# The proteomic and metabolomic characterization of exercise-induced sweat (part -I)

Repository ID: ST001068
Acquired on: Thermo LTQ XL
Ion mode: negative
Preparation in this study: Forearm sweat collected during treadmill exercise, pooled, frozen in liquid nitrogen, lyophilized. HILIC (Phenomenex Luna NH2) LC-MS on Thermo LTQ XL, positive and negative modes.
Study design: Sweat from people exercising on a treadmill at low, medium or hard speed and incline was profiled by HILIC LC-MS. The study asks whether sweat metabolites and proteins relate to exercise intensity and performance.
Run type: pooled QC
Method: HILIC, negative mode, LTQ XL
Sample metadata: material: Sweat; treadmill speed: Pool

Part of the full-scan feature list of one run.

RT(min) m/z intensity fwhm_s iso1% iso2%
11.57 110.036 2.0e4 2 - -
11.58 109.041 6.0e4 10 - -
11.58 145.052 2.8e4 8 - -
11.58 120.057 2.4e4 5 - -
11.58 107.026 4.9e4 2 - -
11.60 114.020 2.3e4 5 - -
11.60 125.036 2.0e4 3 - -
11.61 129.056 2.2e4 8 - -
11.65 104.036 2.9e4 2 - -
11.68 122.037 2.7e4 3 - -
11.71 104.036 2.4e4 5 - -
11.75 122.037 3.3e4 4 - -
11.80 114.020 2.0e4 4 - -
11.82 111.021 2.3e4 3 - -
11.83 137.009 1.7e4 2 - -
11.84 134.036 2.2e4 2 - -
11.86 107.045 2.8e4 3 - -
11.87 129.056 2.5e4 8 - -
11.89 104.036 2.9e4 7 - -
11.89 186.811 2.0e4 1 - -
11.92 129.056 1.8e4 4 - -
11.95 128.960 3.7e4 18 - -
11.97 135.030 2.9e4 23 - -
11.97 100.962 1.7e4 3 - -
12.02 186.799 2.1e4 3 - -
12.04 104.036 1.8e4 3 - -
12.07 186.809 2.1e4 4 - -
12.09 174.957 2.2e4 8 - -
12.10 136.052 2.8e4 2 - -
12.14 135.031 1.9e4 2 - -
12.14 140.987 1.8e4 2 - -
12.19 128.960 4.0e4 13 - -
12.20 135.031 3.1e4 5 - -
12.27 100.961 2.3e4 11 - -
12.36 104.036 2.2e4 4 - -
12.39 186.793 2.8e4 2 - -
12.40 186.803 2.4e4 2 - -
12.42 186.813 2.4e4 3 - -
12.42 128.053 1.5e4 1 - -
12.46 135.030 2.9e4 15 - -
12.49 140.986 2.7e4 4 - -
12.55 109.041 2.1e4 3 - -
12.59 186.816 2.7e4 2 - -
12.62 140.987 2.2e4 2 - -
12.65 135.030 2.7e4 9 - -
12.66 129.056 3.3e4 29 - -
12.68 104.036 1.9e4 2 - -
12.73 121.030 3.3e4 6 - -
12.75 140.987 2.7e4 2 - -
12.75 115.040 1.8e4 2 - -
12.76 128.960 3.6e4 5 - -
12.78 135.031 3.2e4 4 - -
12.78 140.986 2.5e4 3 - -
12.82 135.031 3.0e4 1 - -
12.88 140.987 3.1e4 2 - -
12.90 135.031 2.9e4 4 - -
12.90 128.960 2.0e4 3 - -
12.96 166.015 2.2e4 2 - -
13.02 186.811 2.6e4 3 - -
13.03 140.986 2.9e4 1 - -
13.05 166.015 1.9e4 2 - -
13.05 129.056 4.1e4 17 - -
13.06 128.960 2.4e4 7 - -
13.07 140.986 2.8e4 2 - -
13.12 186.810 2.5e4 2 - -
13.14 135.030 3.5e4 16 - -
13.15 140.987 2.1e4 2 - -
13.20 186.800 2.3e4 3 - -
13.20 121.030 3.5e4 12 - -
13.23 140.987 3.8e4 3 - -
13.23 186.808 2.5e4 1 - -
13.25 128.960 2.4e4 6 - -
13.29 140.986 2.7e4 2 - -
13.41 186.796 2.6e4 3 - -
13.42 121.030 3.5e4 14 - -
13.47 186.813 3.0e4 3 - -
13.50 186.801 2.4e4 4 - -
13.51 140.986 3.8e4 7 - -
13.53 129.056 3.8e4 7 - -
13.56 135.030 3.8e4 19 - -
13.65 140.987 2.2e4 2 - -
13.69 121.030 2.4e4 2 - -
13.69 166.014 2.2e4 2 - -
13.70 186.819 3.0e4 3 - -
13.70 257.071 2.8e4 1 - -
13.73 135.030 3.5e4 4 - -
13.73 115.041 2.8e4 2 - -
13.74 121.029 2.3e4 2 - -
13.79 140.986 3.0e4 3 - -
13.80 121.029 2.5e4 2 - -
13.83 135.031 4.0e4 3 - -
13.86 121.030 2.6e4 2 - -
13.89 135.031 2.4e4 2 - -
13.89 257.071 2.4e4 1 - -
13.92 121.030 3.0e4 3 - -
13.94 135.030 3.1e4 2 - -
13.95 257.070 2.9e4 6 - -
14.01 115.040 1.9e4 1 - -
14.02 100.961 7.5e4 38 - -
14.13 186.799 2.4e4 1 - -
14.16 186.821 2.2e4 2 - -
14.17 193.054 3.0e4 3 - -
14.18 121.030 2.6e4 4 - -
14.18 166.015 2.2e4 2 - -
14.24 121.030 3.4e4 3 - -
14.24 186.810 2.5e4 2 - -
14.25 257.070 3.1e4 3 - -
14.28 135.031 3.5e4 23 - -
14.38 128.960 3.4e4 2 - -
14.41 121.030 3.2e4 3 - -
14.52 121.030 2.7e4 9 - -
14.55 135.030 3.9e4 3 - -
14.58 257.070 4.9e4 16 - -
14.61 193.054 2.5e4 2 - -
14.70 135.030 3.5e4 7 - -
14.74 166.015 2.2e4 2 - -
14.79 186.814 3.6e4 2 - -
14.81 121.030 2.5e4 3 - -
14.81 135.030 2.9e4 7 - -
14.83 186.785 3.1e4 2 - -
14.84 193.054 2.8e4 2 - -
15.00 257.070 4.5e4 13 - -
15.00 166.016 3.5e4 1 - -
15.01 135.030 3.3e4 5 - -
15.05 193.053 2.5e4 2 - -
15.08 128.960 2.8e4 4 - -
15.09 186.811 3.1e4 2 - -
15.16 186.805 2.9e4 1 - -
15.17 128.960 2.6e4 4 - -
15.21 257.070 3.9e4 4 - -
15.24 121.030 3.5e4 6 - -
15.31 166.015 3.4e4 2 - -
15.33 257.071 4.3e4 11 - -
15.35 193.054 2.2e4 1 - -
15.37 121.030 2.6e4 2 - -
15.38 135.031 2.4e4 3 - -
15.46 135.030 3.0e4 3 - -
15.46 137.010 2.5e4 2 - -
15.51 135.030 3.4e4 4 - -
15.52 186.812 2.9e4 1 - -
15.54 128.960 3.1e4 3 - -
15.57 186.802 2.8e4 2 - -
15.61 186.806 2.9e4 1 - -
15.62 135.031 2.4e4 2 - -
15.64 128.960 3.8e4 5 - -
15.68 257.071 4.6e4 23 - -
15.70 121.030 2.9e4 2 - -
15.73 129.056 4.3e4 32 - -
15.73 186.799 3.0e4 1 - -
15.80 166.015 2.9e4 6 - -
15.82 128.960 2.9e4 1 - -
15.83 186.809 3.6e4 1 - -
15.87 257.071 4.1e4 4 - -
15.87 166.014 2.7e4 2 - -
15.94 129.056 3.8e4 11 - -
16.00 257.070 4.4e4 8 - -
16.07 186.819 3.1e4 3 - -
16.09 135.030 2.9e4 3 - -
16.10 257.071 4.0e4 4 - -
16.11 247.041 2.3e4 1 - -
16.12 166.015 2.9e4 4 - -
16.15 129.056 3.9e4 24 - -
16.19 135.030 3.3e4 1 - -
16.21 186.821 2.1e4 1 - -
16.23 166.015 3.4e4 3 - -
16.24 186.804 3.6e4 2 - -
16.29 186.807 2.9e4 1 - -
16.40 121.030 2.5e4 1 - -
16.45 135.030 2.2e4 1 - -
16.49 257.070 4.1e4 11 - -
16.50 186.805 3.6e4 3 - -
16.53 186.801 3.2e4 3 - -
16.60 186.809 3.0e4 4 - -
16.63 129.056 4.3e4 12 - -
16.64 193.055 2.8e4 4 - -
16.66 186.806 3.0e4 1 - -
16.68 128.960 3.8e4 2 - -
16.69 100.961 4.5e4 6 - -
16.69 257.070 3.6e4 1 - -
16.72 129.056 3.6e4 4 - -
16.74 186.805 3.0e4 2 - -
16.75 128.960 3.2e4 4 - -
16.78 166.014 2.5e4 3 - -
16.82 128.960 3.3e4 5 - -
16.85 129.056 3.3e4 5 - -
16.85 121.030 2.5e4 3 - -
16.90 257.070 4.7e4 17 - -
16.90 186.812 2.6e4 2 - -
16.99 129.056 3.0e4 5 - -
17.04 129.056 3.9e4 11 - -
17.15 186.791 3.7e4 3 - -
17.19 128.960 3.4e4 21 - -
17.25 186.810 3.2e4 2 - -
17.31 186.811 3.4e4 2 - -
17.32 135.030 2.9e4 2 - -
17.33 129.056 4.3e4 5 - -
17.35 186.797 3.3e4 2 - -
17.40 166.015 2.8e4 2 - -
17.42 257.070 4.6e4 30 - -
17.42 128.960 4.6e4 17 - -
